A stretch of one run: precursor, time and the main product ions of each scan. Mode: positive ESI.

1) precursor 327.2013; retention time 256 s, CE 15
mz | int
112.921 | 325
209.873 | 999
211.108 | 431
211.116 | 431
216.890 | 241
225.131 | 310
267.869 | 465

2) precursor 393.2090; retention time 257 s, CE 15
mz | int
105.035 | 33
219.879 | 36
234.898 | 23
235.911 | 33
258.829 | 24
324.103 | 41
393.209 | 999

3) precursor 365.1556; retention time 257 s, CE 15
mz | int
183.875 | 263
325.097 | 421
365.156 | 999

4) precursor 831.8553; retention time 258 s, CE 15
mz | int
181.095 | 478
297.784 | 304
386.953 | 377
402.151 | 507
462.234 | 275
649.642 | 319
716.793 | 217
787.298 | 450
792.763 | 275
807.369 | 333
822.836 | 203
831.851 | 999
831.865 | 755

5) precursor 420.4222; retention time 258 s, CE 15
mz | int
210.024 | 714
284.806 | 999
340.058 | 404
364.769 | 452

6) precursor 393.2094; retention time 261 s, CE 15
mz | int
123.026 | 110
239.919 | 94
243.235 | 54
251.317 | 108
253.897 | 51
288.082 | 49
289.036 | 40
292.024 | 43
295.347 | 43
295.807 | 197
309.143 | 89
316.238 | 49
317.135 | 84
323.214 | 65
339.876 | 86
350.868 | 46
393.208 | 999

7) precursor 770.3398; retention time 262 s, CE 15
mz | int
113.103 | 462
129.101 | 999
137.073 | 334
189.088 | 612
203.119 | 537
221.055 | 412
237.054 | 537
387.272 | 362
397.299 | 487
398.121 | 362
443.678 | 500
578.205 | 475
628.245 | 687
646.219 | 450
673.288 | 400
697.798 | 649
711.802 | 325
770.343 | 413

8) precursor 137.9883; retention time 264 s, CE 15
mz | int
103.554 | 999

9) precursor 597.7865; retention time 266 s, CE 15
mz | int
202.851 | 372
257.268 | 274
566.555 | 999
568.132 | 490

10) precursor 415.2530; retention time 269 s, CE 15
mz | int
133.088 | 527
176.964 | 833
179.864 | 694
245.876 | 666
247.775 | 638
263.874 | 833
266.813 | 472
273.911 | 694
277.296 | 527
295.108 | 666
299.166 | 777
314.897 | 694
333.271 | 527
333.974 | 555
346.931 | 472
355.324 | 999
398.469 | 777
407.955 | 749

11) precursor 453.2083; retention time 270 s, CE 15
mz | int
207.840 | 52
247.799 | 24
275.078 | 29
297.811 | 43
299.185 | 30
313.841 | 19
365.139 | 32
375.032 | 24
397.948 | 25
421.024 | 22
453.210 | 999

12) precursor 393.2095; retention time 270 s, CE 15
mz | int
248.830 | 11
254.204 | 11
300.195 | 9
302.133 | 7
393.209 | 999

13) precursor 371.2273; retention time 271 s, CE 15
mz | int
171.863 | 655
204.893 | 999

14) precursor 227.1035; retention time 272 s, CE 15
mz | int
130.067 | 967
132.904 | 483
145.021 | 451
150.911 | 516
163.028 | 999
168.963 | 838

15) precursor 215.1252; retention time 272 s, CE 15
mz | int
130.927 | 999
140.903 | 555

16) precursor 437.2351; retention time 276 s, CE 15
mz | int
153.987 | 20
175.223 | 18
264.124 | 45
273.768 | 36
274.325 | 23
287.125 | 27
308.327 | 16
331.999 | 15
335.270 | 17
347.057 | 30
347.937 | 22
364.735 | 21
364.816 | 43
370.455 | 16
371.129 | 18
371.714 | 27
372.823 | 17
437.235 | 999

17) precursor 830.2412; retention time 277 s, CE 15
mz | int
383.208 | 146
463.854 | 134
468.971 | 146
552.646 | 128
566.152 | 195
568.367 | 171
661.707 | 183
700.207 | 201
705.205 | 420
777.466 | 128
781.101 | 177
781.247 | 317
790.259 | 999
790.530 | 219
790.746 | 485
790.770 | 329
802.634 | 140
820.872 | 201

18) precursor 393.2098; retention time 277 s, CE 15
mz | int
210.911 | 44
247.875 | 37
306.679 | 68
308.837 | 56
324.931 | 44
393.211 | 999

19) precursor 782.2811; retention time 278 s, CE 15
mz | int
267.293 | 437
349.247 | 437
404.898 | 645
436.135 | 375
459.297 | 999
468.305 | 333
476.170 | 395
564.491 | 437
564.855 | 749
672.041 | 687
740.309 | 375
752.268 | 500
755.737 | 291
782.282 | 603

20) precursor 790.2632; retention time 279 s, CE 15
mz | int
346.203 | 375
383.155 | 500
424.033 | 674
425.159 | 400
428.228 | 375
430.243 | 475
432.193 | 450
465.412 | 874
497.686 | 774
506.915 | 824
519.795 | 524
534.792 | 400
546.695 | 999
551.408 | 524
652.716 | 674
664.724 | 575
669.500 | 400
721.710 | 924

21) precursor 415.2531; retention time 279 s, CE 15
mz | int
195.822 | 999
206.991 | 703

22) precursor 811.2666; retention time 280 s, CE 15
mz | int
305.117 | 813
316.154 | 488
323.227 | 651
351.351 | 349
422.199 | 395
457.177 | 488
582.098 | 999
741.911 | 581
743.238 | 395

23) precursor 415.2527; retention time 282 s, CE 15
mz | int
104.995 | 636
188.211 | 659
238.120 | 908
255.803 | 431
274.000 | 545
277.252 | 318
308.205 | 363
312.006 | 659
314.854 | 363
337.345 | 772
344.280 | 318
349.072 | 545
350.703 | 613
357.329 | 318
372.173 | 999
397.252 | 477
408.852 | 454

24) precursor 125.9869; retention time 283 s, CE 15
mz | int
102.259 | 932
106.676 | 999

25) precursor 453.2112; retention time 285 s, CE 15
mz | int
176.895 | 165
179.056 | 95
301.883 | 177
453.208 | 999

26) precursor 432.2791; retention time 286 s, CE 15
mz | int
133.089 | 999
231.124 | 268
265.011 | 464
314.090 | 339
314.273 | 482
403.212 | 357

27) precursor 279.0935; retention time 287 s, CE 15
mz | int
129.074 | 185
134.904 | 139
136.927 | 146
155.088 | 223
156.892 | 157
171.035 | 204
171.041 | 139
173.053 | 250
183.036 | 139
196.984 | 195
201.040 | 242
201.046 | 666
201.242 | 260
279.090 | 999

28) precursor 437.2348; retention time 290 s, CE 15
mz | int
295.929 | 5
307.933 | 7
393.211 | 7
437.234 | 999

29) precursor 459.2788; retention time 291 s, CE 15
mz | int
134.090 | 457
292.806 | 428
401.766 | 400
404.947 | 999
415.246 | 542
433.792 | 628
442.208 | 742
445.679 | 428

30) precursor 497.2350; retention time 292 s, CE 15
mz | int
199.937 | 45
303.308 | 79
414.117 | 43
437.164 | 57
440.807 | 70
447.248 | 55
474.221 | 64
497.234 | 999

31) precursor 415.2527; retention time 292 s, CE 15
mz | int
123.000 | 357
209.163 | 452
217.884 | 523
281.337 | 999
375.777 | 333
394.851 | 404

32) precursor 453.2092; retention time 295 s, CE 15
mz | int
259.761 | 428
304.826 | 685
340.305 | 485
343.806 | 542
348.146 | 542
378.338 | 657
413.274 | 885
453.212 | 999

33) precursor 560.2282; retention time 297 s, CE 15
mz | int
111.863 | 415
171.209 | 999
224.034 | 363
227.037 | 324
252.080 | 454
264.069 | 545
287.085 | 311
325.403 | 324
330.182 | 415
343.990 | 376
369.154 | 454
392.203 | 363
436.859 | 298
452.139 | 298
492.203 | 597
495.072 | 389
540.176 | 441
560.235 | 441

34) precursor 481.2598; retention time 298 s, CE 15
mz | int
131.039 | 21
155.967 | 11
184.819 | 13
267.996 | 19
351.927 | 21
355.677 | 30
366.103 | 11
367.003 | 24
375.711 | 13
384.836 | 12
388.984 | 12
423.680 | 13
425.706 | 19
447.118 | 11
463.325 | 11
468.140 | 25
471.061 | 14
481.261 | 999

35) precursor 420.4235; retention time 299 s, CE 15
mz | int
124.008 | 476
188.888 | 999
196.112 | 380
235.039 | 475
319.353 | 642
399.838 | 404
404.887 | 785

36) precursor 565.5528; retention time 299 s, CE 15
mz | int
224.900 | 428
233.066 | 999
253.143 | 568
286.796 | 970
310.339 | 428
323.116 | 828
326.789 | 657
388.824 | 714
437.863 | 542
485.580 | 514
489.177 | 514
520.222 | 428
529.130 | 571

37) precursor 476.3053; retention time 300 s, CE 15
mz | int
133.087 | 434
134.093 | 427
251.220 | 413
251.778 | 304
356.847 | 434
416.419 | 326
427.402 | 999
452.483 | 348

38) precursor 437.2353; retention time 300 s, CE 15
mz | int
290.874 | 301
294.824 | 317
318.078 | 376
424.317 | 470
437.232 | 999
437.239 | 334

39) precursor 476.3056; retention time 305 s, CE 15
mz | int
133.090 | 937
221.514 | 531
279.896 | 468
324.768 | 593
327.533 | 999

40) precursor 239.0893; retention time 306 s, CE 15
mz | int
181.018 | 999
189.059 | 756

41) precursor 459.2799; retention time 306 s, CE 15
mz | int
316.853 | 692
325.948 | 615
332.912 | 845
346.992 | 999

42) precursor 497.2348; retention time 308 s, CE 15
mz | int
189.038 | 25
205.031 | 20
259.085 | 25
356.822 | 26
451.678 | 19
490.808 | 24
494.693 | 39
497.233 | 999

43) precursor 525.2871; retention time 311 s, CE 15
mz | int
140.181 | 7
210.017 | 7
311.999 | 7
313.340 | 10
339.303 | 7
393.207 | 8
399.734 | 7
400.280 | 7
402.180 | 9
414.127 | 7
419.334 | 8
422.970 | 7
458.538 | 7
460.866 | 10
462.339 | 8
477.417 | 9
511.941 | 7
525.287 | 999

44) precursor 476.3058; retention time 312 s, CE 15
mz | int
133.088 | 999
207.122 | 518
260.072 | 999
266.227 | 444
298.273 | 814
303.904 | 314
308.733 | 370
311.714 | 629
317.954 | 296
323.155 | 259
343.287 | 666
343.395 | 370
391.094 | 592
402.965 | 407

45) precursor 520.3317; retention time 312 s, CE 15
mz | int
133.089 | 333
198.082 | 999
264.760 | 803
356.423 | 372
370.262 | 353
412.395 | 901
414.711 | 901
455.291 | 431
503.299 | 627
520.335 | 627

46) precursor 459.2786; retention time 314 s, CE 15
mz | int
134.597 | 999
146.296 | 289
189.866 | 166
267.842 | 166
284.156 | 222

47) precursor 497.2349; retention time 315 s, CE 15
mz | int
375.862 | 999
453.196 | 759

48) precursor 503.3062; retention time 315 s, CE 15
mz | int
303.414 | 999
339.733 | 559

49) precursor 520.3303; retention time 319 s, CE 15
mz | int
133.088 | 425
170.960 | 981
244.915 | 446
309.663 | 392
314.969 | 392
319.013 | 696
323.182 | 428
330.117 | 482
353.212 | 535
356.127 | 606
368.884 | 518
375.914 | 464
393.332 | 464
406.196 | 678
409.896 | 803
461.654 | 410
470.685 | 500
478.397 | 999

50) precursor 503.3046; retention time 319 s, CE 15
mz | int
148.976 | 676
238.148 | 999
303.335 | 457
444.765 | 400
469.731 | 714
472.296 | 457
479.071 | 970

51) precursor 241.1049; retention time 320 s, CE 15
mz | int
166.884 | 730
170.073 | 999

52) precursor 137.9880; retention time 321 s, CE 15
mz | int
120.043 | 999

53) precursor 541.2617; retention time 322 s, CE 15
mz | int
202.921 | 206
206.896 | 39
216.030 | 83
358.823 | 81
436.797 | 56
474.652 | 47
541.259 | 999

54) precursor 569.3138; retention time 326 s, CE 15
mz | int
244.283 | 20
256.899 | 18
284.222 | 9
306.835 | 9
337.155 | 8
382.120 | 12
392.187 | 13
405.010 | 9
434.676 | 12
438.681 | 10
448.189 | 12
459.776 | 9
497.132 | 16
501.705 | 9
509.709 | 8
516.987 | 20
563.167 | 13
569.313 | 999

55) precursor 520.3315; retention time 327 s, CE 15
mz | int
165.092 | 226
269.275 | 483
280.721 | 483
299.960 | 387
327.944 | 290
381.018 | 467
391.173 | 516
399.014 | 483
401.071 | 741
420.315 | 322
427.064 | 403
440.779 | 999
450.400 | 290
455.419 | 660
464.185 | 387
494.107 | 242
495.041 | 258
503.307 | 838

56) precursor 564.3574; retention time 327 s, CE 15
mz | int
244.145 | 288
261.830 | 216
384.758 | 590
407.061 | 417
433.940 | 201
445.528 | 936
465.778 | 446
486.961 | 288
546.940 | 216
547.330 | 999
548.337 | 216

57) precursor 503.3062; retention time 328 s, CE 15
mz | int
179.048 | 441
260.834 | 470
293.078 | 558
348.339 | 470
355.827 | 999
371.011 | 764
458.131 | 646
489.496 | 646
499.283 | 940

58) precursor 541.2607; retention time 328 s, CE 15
mz | int
260.742 | 375
313.107 | 839
463.551 | 357
464.035 | 535
473.829 | 963
491.282 | 500
541.254 | 999

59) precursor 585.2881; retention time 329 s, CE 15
mz | int
181.207 | 70
216.036 | 114
356.139 | 90
423.115 | 95
478.768 | 90
569.006 | 85
585.282 | 999

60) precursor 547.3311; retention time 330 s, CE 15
mz | int
251.887 | 278
309.130 | 999
370.833 | 611
378.674 | 555
451.800 | 314
501.887 | 296

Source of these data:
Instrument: Waters SYNAPT G2-S
